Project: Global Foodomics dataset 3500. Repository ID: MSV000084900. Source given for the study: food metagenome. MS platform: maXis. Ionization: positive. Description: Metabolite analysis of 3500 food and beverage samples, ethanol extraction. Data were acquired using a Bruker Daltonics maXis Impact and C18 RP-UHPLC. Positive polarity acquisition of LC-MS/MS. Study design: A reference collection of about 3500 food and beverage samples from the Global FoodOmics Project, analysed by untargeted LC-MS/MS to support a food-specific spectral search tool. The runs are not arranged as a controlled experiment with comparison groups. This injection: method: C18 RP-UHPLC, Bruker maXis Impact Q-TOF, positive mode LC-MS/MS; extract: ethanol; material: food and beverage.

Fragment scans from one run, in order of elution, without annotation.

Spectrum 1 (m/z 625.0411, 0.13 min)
477.9884   4
540.0061   10
558.0176   4
622.0289   100
623.0320   18

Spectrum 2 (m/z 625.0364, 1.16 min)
477.9896   4
540.0063   12
558.0167   4
622.0291   100
623.0320   18

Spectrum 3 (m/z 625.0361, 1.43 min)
477.9887   4
540.0059   12
558.0153   4
622.0288   100
623.0319   18

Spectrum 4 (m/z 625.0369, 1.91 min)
477.9901   4
540.0062   11
558.0168   4
622.0289   100
623.0320   18

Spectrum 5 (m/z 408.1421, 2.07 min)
153.0414   11
166.0443   21
175.0494   16
194.0794   15
195.0880   15
204.0620   19
210.0764   13
217.0694   31
223.0679   14
232.0719   100
235.0793   11
241.0770   97
287.0648   12
320.1079   28

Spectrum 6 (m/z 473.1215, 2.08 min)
84.9589   36
102.9688   12
195.0878   6
279.0399   17
287.0598   4
297.0507   65
298.0557   9
315.0619   100
316.0637   6

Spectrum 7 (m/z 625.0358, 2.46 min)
477.9901   4
540.0061   12
558.0183   5
622.0288   100
623.0318   19

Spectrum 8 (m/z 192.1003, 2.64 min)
83.0588   8
107.0481   9
109.0430   5
110.0704   20
122.0612   6
123.0422   26
135.0431   11
138.0658   100
150.0887   17
192.1016   6

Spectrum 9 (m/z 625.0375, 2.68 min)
477.9885   4
540.0059   11
558.0168   4
622.0289   100
623.0318   18

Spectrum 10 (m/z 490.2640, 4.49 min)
307.1748   19
329.1768   12
490.2636   100

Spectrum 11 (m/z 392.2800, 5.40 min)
81.0672   5
96.0436   100
392.2802   53

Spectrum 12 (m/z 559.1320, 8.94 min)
559.1309   100
559.4086   4

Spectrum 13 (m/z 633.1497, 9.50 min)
633.1486   100

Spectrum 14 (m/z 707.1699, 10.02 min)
707.1708   100
707.4843   3

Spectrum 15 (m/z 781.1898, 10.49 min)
781.1857   100

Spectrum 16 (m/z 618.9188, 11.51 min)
152.9635   18
216.9227   21
331.9557   15
368.9543   13
393.9757   38
413.9852   22
415.9698   28
455.9890   15
475.9921   27
477.9852   40
540.0066   100
558.0215   52
559.0065   14
615.5793   24

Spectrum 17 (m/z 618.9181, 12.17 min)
90.9771   17
152.9669   21
368.9537   24
393.9656   31
408.9362   16
413.9725   17
415.9794   22
455.9857   20
475.9904   21
477.9880   46
540.0057   100
558.0178   34
615.5860   89
616.5813   98

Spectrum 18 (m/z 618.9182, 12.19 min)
295.8968   14
317.8809   12
368.9478   19
386.9649   15
393.9728   24
415.9783   13
455.9857   21
457.9852   13
475.9956   16
477.9852   29
540.0078   100
558.0186   40
615.5797   94
616.5826   68

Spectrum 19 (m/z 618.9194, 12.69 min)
195.9748   24
226.9454   23
295.9009   22
368.9525   28
393.9680   24
436.9435   20
455.9906   21
475.9946   53
477.9862   33
540.0073   100
558.0095   22
615.5814   40
616.5836   47

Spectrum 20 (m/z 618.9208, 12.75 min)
195.9694   18
237.9808   20
351.9622   22
368.9534   31
455.9867   29
477.9862   42
540.0076   100
558.0177   27
615.5786   34
616.5930   33

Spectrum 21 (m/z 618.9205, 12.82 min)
195.9667   15
237.9839   24
368.9484   22
393.9700   27
413.9761   22
415.9720   26
455.9850   20
475.9987   36
477.9905   31
540.0080   100
558.0174   41
615.5823   48
616.5818   26

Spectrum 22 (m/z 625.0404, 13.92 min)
477.9885   5
540.0053   12
558.0157   4
622.0288   100
623.0317   18

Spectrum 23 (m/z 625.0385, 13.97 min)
477.9899   5
540.0062   11
558.0172   4
622.0290   100
623.0319   18

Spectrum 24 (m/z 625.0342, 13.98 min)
477.9889   4
540.0066   11
558.0162   4
622.0287   100
623.0319   18
